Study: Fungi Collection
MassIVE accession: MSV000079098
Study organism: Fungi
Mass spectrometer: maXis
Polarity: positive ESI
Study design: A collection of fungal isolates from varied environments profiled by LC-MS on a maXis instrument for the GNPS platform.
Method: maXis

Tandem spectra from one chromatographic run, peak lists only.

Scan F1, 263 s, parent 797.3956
408.1627	11
409.2091	5
409.2349	5
410.1882	100
411.1918	26
412.2030	16
413.2050	17
414.2117	5
428.2077	5
797.3925	26

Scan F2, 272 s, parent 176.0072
97.9939	50
106.9993	79
108.9926	11
116.0052	100
117.0029	11
125.0114	27
137.0007	67
137.9997	10
146.0053	93
147.0013	11

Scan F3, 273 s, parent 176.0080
97.9944	70
98.9799	14
106.9999	100
116.0055	96
117.0063	27
125.0101	14
137.0009	76
137.9948	13
146.0070	65
147.0055	16

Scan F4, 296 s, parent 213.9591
97.9955	48
107.0006	32
116.0061	45
117.0046	9
137.0004	63
137.9980	15
146.0049	100
147.0043	15
176.0031	22
176.9989	16

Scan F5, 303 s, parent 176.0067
97.9928	36
99.9868	8
106.9989	68
107.9956	8
116.0052	100
125.0077	17
137.0006	61
139.0009	9
146.0053	58
147.0044	13

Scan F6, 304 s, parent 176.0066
97.9930	42
99.9909	12
106.9991	66
116.0045	94
117.0022	17
125.0125	23
137.0001	81
137.9959	12
146.0073	100
147.0023	18

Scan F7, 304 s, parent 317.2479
158.9293	5
162.9729	100
180.9842	26
181.9880	5
221.1174	7
240.9853	23
241.9815	7

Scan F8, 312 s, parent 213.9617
97.9959	42
106.9985	21
116.0033	44
117.0040	7
125.0131	18
137.0007	88
137.9989	15
146.0070	100
147.0038	10
176.0038	26

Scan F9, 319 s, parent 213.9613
97.9927	17
106.9971	43
115.9352	10
116.0029	31
117.0053	10
136.9991	89
137.9996	8
146.0063	100
147.0049	11
176.0071	16

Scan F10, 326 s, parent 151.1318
99.0099	13
108.0223	22
109.0110	11
120.0833	14
131.0075	17
132.0095	16
134.0958	39
135.1034	100
136.1057	20
138.0118	15

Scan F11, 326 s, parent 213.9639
97.9937	20
107.0002	28
116.0037	49
117.0026	11
125.0146	9
137.0009	100
138.0005	12
146.0049	67
176.0089	30
177.0059	11

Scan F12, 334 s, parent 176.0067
97.9948	45
98.9861	12
106.9987	56
107.9924	12
116.0060	96
117.0036	33
125.0110	20
137.0003	82
146.0075	100
147.0040	15
